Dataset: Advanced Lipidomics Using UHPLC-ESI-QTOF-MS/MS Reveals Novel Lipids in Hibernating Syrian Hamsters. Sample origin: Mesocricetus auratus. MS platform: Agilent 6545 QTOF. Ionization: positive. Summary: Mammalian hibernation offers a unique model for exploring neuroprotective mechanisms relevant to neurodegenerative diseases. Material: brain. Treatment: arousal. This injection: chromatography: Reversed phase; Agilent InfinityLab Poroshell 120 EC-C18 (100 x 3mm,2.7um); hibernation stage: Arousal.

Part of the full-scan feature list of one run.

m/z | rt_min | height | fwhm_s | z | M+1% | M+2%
698.662 | 12.36 | 6.6e2 | 8 | - | - | -
866.706 | 12.37 | 3.0e3 | 4 | - | - | -
838.734 | 12.37 | 1.9e3 | 30 | - | - | -
671.626 | 12.37 | 1.2e3 | 6 | - | - | -
148.097 | 12.37 | 9.4e2 | 27 | - | - | -
635.501 | 12.37 | 8.9e2 | 12 | - | - | -
950.906 | 12.37 | 7.6e2 | 11 | - | - | -
1473.973 | 12.37 | 6.6e2 | 5 | - | - | -
723.658 | 12.37 | 5.9e2 | 14 | - | - | -
878.706 | 12.39 | 3.4e3 | 4 | 1 | 60 | -
655.598 | 12.39 | 2.7e3 | 4 | - | - | -
817.712 | 12.39 | 2.1e3 | 6 | 1 | 74 | -
839.717 | 12.39 | 2.0e3 | 8 | 1 | 47 | -
812.656 | 12.39 | 1.7e3 | 5 | - | - | -
808.618 | 12.39 | 1.6e3 | 5 | - | - | -
614.575 | 12.39 | 1.3e3 | 8 | - | - | -
991.935 | 12.39 | 1.2e3 | 15 | 1 | 73 | -
1035.781 | 12.39 | 1.1e3 | 6 | 1 | 84 | -
856.722 | 12.39 | 1.1e3 | 5 | - | - | -
202.217 | 12.39 | 9.9e2 | 360 | - | - | -
782.684 | 12.39 | 8.6e2 | 21 | - | - | -
854.743 | 12.39 | 8.2e2 | 22 | - | - | -
798.683 | 12.39 | 7.8e2 | 9 | - | - | -
670.602 | 12.39 | 7.4e2 | 9 | - | - | -
816.647 | 12.39 | 6.7e2 | 6 | - | - | -
1035.356 | 12.41 | 1.5e3 | 4 | - | - | -
996.328 | 12.41 | 1.3e3 | 6 | - | - | -
957.735 | 12.41 | 1.1e3 | 12 | 1 | 80 | -
797.695 | 12.41 | 1.1e3 | 18 | - | - | -
1038.355 | 12.41 | 1.1e3 | 4 | - | - | -
679.633 | 12.41 | 7.7e2 | 11 | - | - | -
716.551 | 12.41 | 7.1e2 | 103 | - | - | -
676.622 | 12.41 | 5.5e2 | 5 | - | - | -
381.340 | 12.41 | 5.3e2 | 8 | - | - | -
825.721 | 12.42 | 1.2e3 | 15 | - | - | -
190.126 | 12.42 | 9.9e2 | 146 | - | - | -
572.992 | 12.42 | 7.0e2 | 15 | - | - | -
133.086 | 12.42 | 6.8e2 | 5 | - | - | -
443.012 | 12.42 | 6.2e2 | 14 | - | - | -
465.332 | 12.42 | 6.2e2 | 8 | - | - | -
853.740 | 12.44 | 1.4e3 | 10 | - | - | -
196.181 | 12.44 | 1.3e3 | 98 | - | - | -
621.629 | 12.44 | 1.1e3 | 20 | - | - | -
697.652 | 12.44 | 8.4e2 | 74 | - | - | -
498.401 | 12.44 | 6.2e2 | 12 | - | - | -
663.532 | 12.46 | 2.2e3 | 5 | - | - | -
647.557 | 12.46 | 2.2e3 | 5 | - | - | -
673.573 | 12.46 | 1.4e3 | 4 | - | - | -
656.581 | 12.46 | 1.1e3 | 11 | - | - | -
607.569 | 12.46 | 9.9e2 | 6 | - | - | -
841.689 | 12.46 | 9.4e2 | 10 | - | - | -
711.628 | 12.46 | 9.3e2 | 22 | - | - | -
776.573 | 12.46 | 6.3e2 | 13 | - | - | -
696.693 | 12.47 | 1.3e3 | 5 | - | - | -
858.696 | 12.47 | 9.0e2 | 4 | - | - | -
657.611 | 12.47 | 6.3e2 | 10 | - | - | -
186.221 | 12.47 | 6.0e2 | 7 | - | - | -
693.651 | 12.47 | 5.9e2 | 15 | - | - | -
771.645 | 12.47 | 5.6e2 | 11 | - | - | -
909.785 | 12.47 | 4.9e2 | 4 | - | - | -
579.572 | 12.49 | 1.4e3 | 28 | - | - | -
971.750 | 12.49 | 8.1e2 | 11 | - | - | -
599.571 | 12.49 | 6.9e2 | 10 | - | - | -
869.751 | 12.49 | 6.6e2 | 8 | - | - | -
672.627 | 12.51 | 2.3e3 | 4 | - | - | -
650.644 | 12.51 | 1.9e3 | 4 | - | - | -
740.723 | 12.51 | 1.2e3 | 6 | - | - | -
682.671 | 12.51 | 1.2e3 | 8 | - | - | -
712.681 | 12.51 | 1.1e3 | 7 | - | - | -
167.964 | 12.51 | 1.1e3 | 32 | - | - | -
811.712 | 12.51 | 9.3e2 | 26 | - | - | -
117.146 | 12.51 | 6.0e2 | 24 | - | - | -
798.694 | 12.51 | 4.8e2 | 8 | - | - | -
597.587 | 12.51 | 4.6e2 | 10 | - | - | -
725.640 | 12.52 | 3.5e3 | 7 | 1 | 46 | -
851.744 | 12.52 | 3.3e3 | 26 | 1 | 66 | -
937.738 | 12.52 | 2.2e3 | 5 | 1 | 61 | -
684.615 | 12.52 | 2.2e3 | 15 | - | - | -
1037.796 | 12.52 | 1.3e3 | 8 | 1 | 78 | -
627.601 | 12.52 | 1.1e3 | 5 | - | - | -
734.660 | 12.52 | 8.6e2 | 4 | - | - | -
1502.003 | 12.52 | 7.6e2 | 5 | - | - | -
635.602 | 12.52 | 5.9e2 | 5 | - | - | -
136.112 | 12.52 | 5.9e2 | 12 | - | - | -
371.227 | 12.52 | 5.6e2 | 7 | - | - | -
1109.373 | 12.54 | 1.9e3 | 6 | 1 | 88 | 92
1068.346 | 12.54 | 1.4e3 | 5 | 1 | 100 | 108
670.617 | 12.54 | 6.7e2 | 7 | - | - | -
154.141 | 12.54 | 6.5e2 | 23 | - | - | -
737.570 | 12.56 | 3.0e3 | 4 | - | - | -
753.546 | 12.56 | 1.5e3 | 5 | - | - | -
680.662 | 12.56 | 8.1e2 | 14 | - | - | -
830.697 | 12.56 | 7.7e2 | 6 | - | - | -
760.864 | 12.56 | 6.5e2 | 5 | - | - | -
953.792 | 12.56 | 6.2e2 | 6 | - | - | -
466.369 | 12.56 | 5.9e2 | 14 | - | - | -
853.749 | 12.57 | 1.2e3 | 21 | - | - | -
625.518 | 12.57 | 1.1e3 | 15 | - | - | -
184.979 | 12.57 | 7.3e2 | 20 | - | - | -
144.102 | 12.57 | 5.1e2 | 19 | - | - | -
133.086 | 12.59 | 8.7e2 | 65 | - | - | -
920.861 | 12.59 | 8.4e2 | 12 | 1 | 85 | -
797.699 | 12.59 | 7.5e2 | 10 | - | - | -
751.657 | 12.59 | 7.2e2 | 14 | - | - | -
221.117 | 12.59 | 6.3e2 | 7 | - | - | -
436.383 | 12.59 | 5.1e2 | 9 | - | - | -
738.559 | 12.61 | 1.5e3 | 5 | - | - | -
354.996 | 12.61 | 8.0e2 | 189 | - | - | -
575.502 | 12.61 | 7.8e2 | 5 | - | - | -
122.096 | 12.61 | 4.8e2 | 9 | - | - | -
855.704 | 12.62 | 2.3e3 | 14 | 1 | 65 | 21
140.126 | 12.62 | 1.8e3 | 392 | - | - | -
800.715 | 12.62 | 1.8e3 | 5 | 1 | 52 | -
635.643 | 12.62 | 8.0e2 | 30 | - | - | -
957.821 | 12.62 | 7.8e2 | 5 | - | - | -
777.669 | 12.62 | 7.3e2 | 10 | - | - | -
846.697 | 12.62 | 6.0e2 | 5 | - | - | -
865.761 | 12.64 | 3.1e3 | 25 | - | - | -
652.646 | 12.64 | 2.3e3 | 41 | - | - | -
710.712 | 12.64 | 2.1e3 | 5 | 1 | 70 | -
780.753 | 12.64 | 7.9e2 | 13 | - | - | -
413.266 | 12.64 | 6.9e2 | 81 | - | - | -
603.531 | 12.64 | 6.3e2 | 9 | - | - | -
950.901 | 12.64 | 5.6e2 | 5 | - | - | -
1184.393 | 12.66 | 1.8e3 | 5 | 1 | 99 | -
754.738 | 12.66 | 1.8e3 | 6 | 1 | 52 | -
872.711 | 12.66 | 1.3e3 | 9 | 1 | 76 | -
1143.368 | 12.66 | 1.1e3 | 4 | 1 | 111 | 73
493.420 | 12.66 | 6.8e2 | 56 | - | - | -
803.686 | 12.66 | 6.1e2 | 5 | - | - | -
409.004 | 12.66 | 4.9e2 | 12 | - | - | -
427.388 | 12.66 | 4.7e2 | 7 | - | - | -
985.772 | 12.67 | 1.6e3 | 12 | 1 | 69 | -
1183.392 | 12.67 | 1.4e3 | 5 | - | - | -
881.779 | 12.67 | 1.2e3 | 27 | 1 | 58 | -
722.711 | 12.67 | 1.1e3 | 5 | - | - | -
647.559 | 12.67 | 8.0e2 | 7 | - | - | -
1187.391 | 12.67 | 8.0e2 | 4 | - | - | -
212.201 | 12.67 | 7.6e2 | 56 | - | - | -
697.689 | 12.67 | 7.0e2 | 4 | - | - | -
752.721 | 12.67 | 6.4e2 | 11 | - | - | -
586.460 | 12.67 | 6.2e2 | 8 | - | - | -
795.718 | 12.67 | 5.6e2 | 8 | - | - | -
283.011 | 12.67 | 5.5e2 | 26 | - | - | -
866.764 | 12.69 | 1.9e3 | 25 | 1 | 66 | -
683.629 | 12.69 | 1.4e3 | 7 | - | - | -
116.107 | 12.69 | 5.8e2 | 16 | - | - | -
383.329 | 12.69 | 4.8e2 | 8 | - | - | -
1039.812 | 12.71 | 1.5e3 | 8 | 1 | 70 | -
699.659 | 12.71 | 1.2e3 | 5 | - | - | -
658.634 | 12.71 | 1.1e3 | 4 | - | - | -
227.001 | 12.71 | 7.4e2 | 9 | - | - | -
823.747 | 12.71 | 7.0e2 | 5 | - | - | -
840.734 | 12.71 | 6.2e2 | 14 | - | - | -
999.783 | 12.71 | 5.9e2 | 11 | - | - | -
525.015 | 12.71 | 5.7e2 | 27 | - | - | -
689.020 | 12.71 | 5.3e2 | 20 | - | - | -
151.123 | 12.71 | 4.6e2 | 12 | - | - | -
110.084 | 12.72 | 1.1e3 | 30 | - | - | -
297.986 | 12.72 | 6.6e2 | 7 | - | - | -
279.159 | 12.72 | 6.6e2 | 63 | - | - | -
345.232 | 12.72 | 6.4e2 | 23 | - | - | -
698.630 | 12.72 | 5.9e2 | 16 | - | - | -
273.184 | 12.72 | 5.5e2 | 14 | - | - | -
623.012 | 12.72 | 5.4e2 | 10 | - | - | -
558.440 | 12.72 | 4.9e2 | 7 | - | - | -
364.342 | 12.74 | 9.2e2 | 353 | - | - | -
185.168 | 12.74 | 9.1e2 | 62 | - | - | -
653.640 | 12.74 | 8.6e2 | 5 | - | - | -
169.133 | 12.74 | 8.5e2 | 24 | - | - | -
829.697 | 12.74 | 7.2e2 | 27 | - | - | -
828.694 | 12.74 | 7.0e2 | 14 | - | - | -
800.974 | 12.74 | 5.9e2 | 21 | - | - | -
740.658 | 12.74 | 5.7e2 | 8 | - | - | -
251.184 | 12.74 | 5.3e2 | 17 | - | - | -
879.776 | 12.76 | 3.2e3 | 26 | 1 | 69 | -
869.720 | 12.76 | 2.6e3 | 14 | 1 | 67 | 24
839.745 | 12.76 | 8.3e2 | 23 | - | - | -
795.628 | 12.77 | 2.2e3 | 4 | - | - | -
1013.796 | 12.77 | 2.1e3 | 13 | 1 | 65 | -
791.687 | 12.77 | 6.3e2 | 9 | - | - | -
365.105 | 12.77 | 5.4e2 | 15 | - | - | -
351.194 | 12.77 | 5.3e2 | 13 | - | - | -
157.170 | 12.79 | 2.3e3 | 404 | - | - | -
1258.412 | 12.79 | 1.7e3 | 5 | 1 | 107 | 96
1257.411 | 12.79 | 1.3e3 | 5 | - | - | -
1218.385 | 12.79 | 8.2e2 | 4 | - | - | -
955.806 | 12.79 | 7.7e2 | 7 | 1 | 59 | -
959.835 | 12.79 | 6.3e2 | 7 | - | - | -
228.195 | 12.79 | 5.7e2 | 23 | - | - | -
240.154 | 12.79 | 5.7e2 | 16 | - | - | -
603.535 | 12.81 | 1.1e3 | 6 | - | - | -
740.716 | 12.81 | 9.8e2 | 8 | - | - | -
895.799 | 12.81 | 8.6e2 | 9 | - | - | -
148.097 | 12.81 | 7.7e2 | 21 | - | - | -
371.227 | 12.81 | 7.7e2 | 5 | - | - | -
949.892 | 12.81 | 5.4e2 | 9 | - | - | -
458.325 | 12.81 | 5.0e2 | 8 | - | - | -
666.659 | 12.82 | 2.9e3 | 22 | - | - | -
479.405 | 12.82 | 1.0e3 | 355 | - | - | -
768.752 | 12.82 | 1.0e3 | 9 | - | - | -
653.617 | 12.82 | 6.4e2 | 13 | - | - | -
465.331 | 12.82 | 6.2e2 | 28 | - | - | -
817.701 | 12.82 | 5.9e2 | 11 | - | - | -
649.659 | 12.82 | 5.8e2 | 27 | - | - | -
466.373 | 12.82 | 5.6e2 | 7 | - | - | -
753.671 | 12.84 | 3.1e3 | 10 | 1 | 50 | -
950.771 | 12.84 | 2.2e3 | 4 | - | - | -
712.645 | 12.84 | 2.1e3 | 10 | 1 | 49 | -
736.728 | 12.84 | 1.3e3 | 5 | - | - | -
607.603 | 12.84 | 1.1e3 | 20 | 1 | 62 | -
789.620 | 12.84 | 6.9e2 | 8 | - | - | -
652.412 | 12.84 | 6.8e2 | 76 | - | - | -
181.170 | 12.84 | 5.8e2 | 33 | - | - | -
481.024 | 12.84 | 5.6e2 | 16 | - | - | -
103.955 | 12.84 | 5.3e2 | 13 | - | - | -
1350.370 | 12.86 | 3.6e3 | 5 | 1 | 118 | -
738.662 | 12.86 | 6.5e2 | 12 | - | - | -
790.587 | 12.86 | 5.5e2 | 15 | - | - | -
227.213 | 12.86 | 5.3e2 | 11 | - | - | -
300.289 | 12.86 | 4.9e2 | 8 | - | - | -
952.758 | 12.87 | 2.3e3 | 4 | - | - | -
861.676 | 12.87 | 1.3e3 | 6 | - | - | -
217.104 | 12.87 | 6.1e2 | 5 | - | - | -
223.179 | 12.87 | 4.7e2 | 7 | - | - | -
779.687 | 12.89 | 1.5e3 | 11 | 1 | 59 | -
961.779 | 12.89 | 8.9e2 | 6 | - | - | -
758.987 | 12.89 | 7.5e2 | 319 | - | - | -
863.638 | 12.89 | 6.6e2 | 9 | - | - | -
663.675 | 12.89 | 6.4e2 | 14 | - | - | -
496.985 | 12.89 | 6.3e2 | 34 | - | - | -
639.003 | 12.89 | 5.0e2 | 7 | - | - | -
987.796 | 12.91 | 3.2e3 | 8 | 1 | 56 | 27
655.634 | 12.91 | 1.3e3 | 4 | - | - | -
739.657 | 12.91 | 8.8e2 | 23 | - | - | -
108.081 | 12.91 | 6.6e2 | 7 | - | - | -
946.769 | 12.91 | 6.3e2 | 4 | - | - | -
443.012 | 12.91 | 6.1e2 | 81 | - | - | -
805.702 | 12.92 | 1.8e3 | 14 | 1 | 59 | -
893.792 | 12.92 | 1.8e3 | 23 | 1 | 66 | 46
842.708 | 12.92 | 1.4e3 | 13 | 1 | 75 | -
1331.430 | 12.92 | 1.3e3 | 4 | 1 | 96 | -
154.141 | 12.92 | 7.9e2 | 18 | - | - | -
847.662 | 12.92 | 7.8e2 | 9 | - | - | -
469.317 | 12.92 | 5.3e2 | 34 | - | - | -
680.479 | 12.92 | 5.2e2 | 14 | - | - | -
374.328 | 12.92 | 4.8e2 | 10 | - | - | -
767.689 | 12.94 | 1.6e3 | 24 | - | - | -
726.659 | 12.94 | 9.1e2 | 19 | - | - | -
909.803 | 12.94 | 8.2e2 | 11 | - | - | -
824.750 | 12.94 | 5.7e2 | 10 | - | - | -
769.631 | 12.94 | 5.0e2 | 5 | - | - | -
764.677 | 12.96 | 1.0e3 | 12 | 1 | 76 | -
909.752 | 12.96 | 6.9e2 | 15 | - | - | -
791.692 | 12.96 | 6.8e2 | 6 | - | - | -
187.031 | 12.96 | 4.7e2 | 7 | - | - | -
738.744 | 12.97 | 2.8e3 | 5 | 1 | 40 | -
360.362 | 12.97 | 1.8e3 | 422 | - | - | -
831.717 | 12.97 | 1.6e3 | 9 | 1 | 57 | -
962.910 | 12.97 | 1.5e3 | 8 | 1 | 74 | 38
667.650 | 12.97 | 1.0e3 | 31 | - | - | -
242.974 | 12.97 | 7.8e2 | 43 | - | - | -
168.149 | 12.97 | 7.0e2 | 15 | - | - | -
269.999 | 12.97 | 6.6e2 | 47 | - | - | -
371.229 | 12.97 | 4.9e2 | 5 | - | - | -
616.463 | 12.97 | 4.8e2 | 13 | - | - | -
782.769 | 12.99 | 2.0e3 | 6 | 1 | 54 | -
907.807 | 12.99 | 1.7e3 | 33 | 1 | 71 | -
724.719 | 12.99 | 1.4e3 | 9 | 1 | 57 | -
226.989 | 12.99 | 1.1e3 | 57 | - | - | -
746.698 | 12.99 | 1.1e3 | 8 | - | - | -
670.629 | 12.99 | 6.6e2 | 14 | - | - | -
867.776 | 12.99 | 6.2e2 | 19 | - | - | -
790.691 | 12.99 | 6.2e2 | 5 | - | - | -
621.620 | 12.99 | 6.1e2 | 16 | - | - | -
813.014 | 12.99 | 4.8e2 | 6 | - | - | -
1424.388 | 13.01 | 2.2e3 | 5 | 1 | 135 | -
856.724 | 13.01 | 1.2e3 | 16 | - | - | -
899.757 | 13.01 | 1.0e3 | 19 | - | - | -
271.973 | 13.01 | 8.3e2 | 78 | - | - | -
877.654 | 13.01 | 7.0e2 | 12 | - | - | -
454.374 | 13.01 | 5.4e2 | 18 | - | - | -
703.537 | 13.01 | 5.0e2 | 13 | - | - | -
679.670 | 13.02 | 2.6e3 | 22 | 1 | 55 | -
876.859 | 13.02 | 1.1e3 | 6 | 1 | 64 | -
603.534 | 13.02 | 8.3e2 | 4 | - | - | -
210.196 | 13.02 | 8.1e2 | 122 | - | - | -
750.743 | 13.02 | 6.4e2 | 10 | - | - | -
484.385 | 13.02 | 6.0e2 | 23 | - | - | -
957.822 | 13.02 | 6.0e2 | 10 | - | - | -
458.325 | 13.02 | 5.1e2 | 7 | - | - | -
689.524 | 13.02 | 4.8e2 | 15 | - | - | -
752.675 | 13.04 | 7.4e2 | 14 | - | - | -
909.815 | 13.04 | 6.9e2 | 5 | - | - | -
858.733 | 13.04 | 5.5e2 | 10 | - | - | -
677.691 | 13.04 | 5.3e2 | 10 | - | - | -
898.753 | 13.06 | 3.2e3 | 16 | - | - | -
1406.449 | 13.06 | 1.1e3 | 4 | 1 | 111 | -
1041.828 | 13.06 | 1.1e3 | 10 | 1 | 62 | -
586.461 | 13.06 | 6.2e2 | 40 | - | - | -
358.367 | 13.06 | 5.5e2 | 8 | - | - | -
935.779 | 13.07 | 8.6e2 | 5 | 1 | 73 | -
921.824 | 13.07 | 6.2e2 | 11 | - | - | -
136.112 | 13.07 | 5.7e2 | 15 | - | - | -
341.397 | 13.07 | 4.9e2 | 13 | - | - | -
722.710 | 13.07 | 4.7e2 | 10 | - | - | -
819.718 | 13.09 | 2.5e3 | 12 | 1 | 54 | -
857.729 | 13.09 | 1.0e3 | 21 | - | - | -
398.232 | 13.09 | 9.9e2 | 248 | - | - | -
778.692 | 13.09 | 9.8e2 | 16 | - | - | -
224.212 | 13.09 | 6.1e2 | 20 | - | - | -
122.097 | 13.09 | 5.8e2 | 6 | - | - | -
361.223 | 13.09 | 5.6e2 | 6 | - | - | -
251.184 | 13.09 | 5.3e2 | 19 | - | - | -
286.961 | 13.09 | 4.8e2 | 5 | - | - | -
466.368 | 13.11 | 5.0e2 | 17 | - | - | -
240.153 | 13.11 | 4.7e2 | 5 | - | - | -
226.995 | 13.12 | 9.1e2 | 18 | - | - | -
866.785 | 13.12 | 7.2e2 | 19 | - | - | -
329.018 | 13.12 | 6.4e2 | 47 | - | - | -
558.438 | 13.12 | 5.9e2 | 31 | - | - | -
383.028 | 13.12 | 4.6e2 | 8 | - | - | -
963.797 | 13.14 | 1.0e3 | 10 | 1 | 65 | -
681.651 | 13.14 | 7.8e2 | 31 | 1 | 66 | -
172.096 | 13.14 | 7.8e2 | 133 | - | - | -
110.084 | 13.14 | 7.4e2 | 12 | - | - | -
804.706 | 13.14 | 6.6e2 | 10 | - | - | -
922.831 | 13.14 | 4.8e2 | 11 | - | - | -
953.743 | 13.14 | 4.7e2 | 5 | - | - | -
845.733 | 13.16 | 1.7e3 | 13 | 1 | 52 | -
1498.406 | 13.16 | 1.5e3 | 4 | 1 | 140 | -
948.785 | 13.16 | 9.3e2 | 8 | 1 | 67 | -
158.154 | 13.16 | 8.0e2 | 134 | - | - | -
485.441 | 13.16 | 6.3e2 | 36 | - | - | -
229.002 | 13.16 | 6.1e2 | 8 | - | - | -
553.529 | 13.16 | 5.4e2 | 10 | - | - | -
921.857 | 13.16 | 4.9e2 | 6 | - | - | -
128.126 | 13.17 | 1.4e3 | 34 | - | - | -
752.758 | 13.17 | 1.2e3 | 7 | 1 | 64 | -
764.759 | 13.17 | 1.0e3 | 15 | - | - | -
796.785 | 13.17 | 9.9e2 | 6 | - | - | -
732.547 | 13.17 | 8.7e2 | 126 | - | - | -
371.228 | 13.17 | 7.2e2 | 8 | - | - | -
177.014 | 13.17 | 6.5e2 | 33 | - | - | -
477.030 | 13.17 | 5.9e2 | 10 | - | - | -
148.097 | 13.17 | 5.4e2 | 13 | - | - | -
673.025 | 13.17 | 4.9e2 | 6 | - | - | -
740.676 | 13.19 | 3.0e3 | 8 | 1 | 59 | -
761.603 | 13.19 | 1.1e3 | 11 | - | - | -
370.991 | 13.19 | 1.0e3 | 342 | - | - | -
221.117 | 13.19 | 6.8e2 | 7 | - | - | -
745.630 | 13.21 | 9.7e2 | 11 | - | - | -
381.340 | 13.21 | 6.3e2 | 16 | - | - | -
150.126 | 13.21 | 4.8e2 | 11 | - | - | -
771.645 | 13.22 | 9.3e2 | 12 | - | - | -
787.619 | 13.22 | 9.1e2 | 5 | 1 | 52 | -
300.289 | 13.22 | 5.1e2 | 14 | - | - | -
270.967 | 13.22 | 4.9e2 | 4 | - | - | -
1280.108 | 13.22 | 4.7e2 | 12 | - | - | -
120.984 | 13.22 | 4.6e2 | 8 | - | - | -
693.686 | 13.24 | 3.6e3 | 22 | - | - | -
870.739 | 13.24 | 1.9e3 | 14 | 1 | 69 | 29
766.692 | 13.24 | 1.5e3 | 11 | - | - | -
385.178 | 13.24 | 1.2e3 | 357 | - | - | -
875.694 | 13.24 | 1.1e3 | 17 | 1 | 53 | -
891.668 | 13.24 | 1.0e3 | 16 | 1 | 60 | -
361.365 | 13.24 | 6.4e2 | 7 | - | - | -
652.654 | 13.24 | 6.3e2 | 21 | - | - | -
427.389 | 13.24 | 5.3e2 | 10 | - | - | -
773.647 | 13.24 | 5.0e2 | 8 | - | - | -
877.845 | 13.26 | 2.2e3 | 6 | - | - | -
792.708 | 13.27 | 2.3e3 | 12 | 1 | 73 | -
285.335 | 13.27 | 1.2e3 | 360 | - | - | -
1086.889 | 13.27 | 1.1e3 | 11 | 1 | 70 | -
797.662 | 13.27 | 1.1e3 | 13 | 1 | 64 | -
813.636 | 13.27 | 9.8e2 | 14 | 1 | 68 | -
635.635 | 13.27 | 8.9e2 | 14 | - | - | -
819.793 | 13.27 | 6.8e2 | 4 | - | - | -
774.981 | 13.27 | 6.4e2 | 12 | - | - | -
333.300 | 13.27 | 5.1e2 | 13 | - | - | -
901.646 | 13.29 | 3.7e3 | 5 | 1 | 58 | 28
694.691 | 13.29 | 2.0e3 | 21 | - | - | -
318.279 | 13.29 | 7.1e2 | 293 | - | - | -
123.092 | 13.29 | 5.6e2 | 13 | - | - | -
184.133 | 13.29 | 5.6e2 | 12 | - | - | -
695.670 | 13.31 | 1.3e3 | 23 | - | - | -
884.753 | 13.31 | 9.1e2 | 19 | - | - | -
1060.873 | 13.31 | 8.7e2 | 10 | - | - | -
167.964 | 13.31 | 6.9e2 | 77 | - | - | -
228.196 | 13.31 | 5.6e2 | 13 | - | - | -
765.761 | 13.31 | 5.2e2 | 12 | - | - | -
361.222 | 13.31 | 4.7e2 | 6 | - | - | -
818.723 | 13.32 | 1.4e3 | 12 | - | - | -
935.838 | 13.32 | 1.0e3 | 22 | 1 | 83 | -
1613.453 | 13.34 | 2.8e3 | 5 | 1 | 152 | -
937.797 | 13.34 | 2.8e3 | 7 | 1 | 74 | -
1573.426 | 13.34 | 1.1e3 | 4 | 1 | 148 | 105
896.770 | 13.34 | 8.8e2 | 7 | - | - | -
905.684 | 13.34 | 7.4e2 | 18 | - | - | -
629.503 | 13.34 | 7.1e2 | 291 | - | - | -
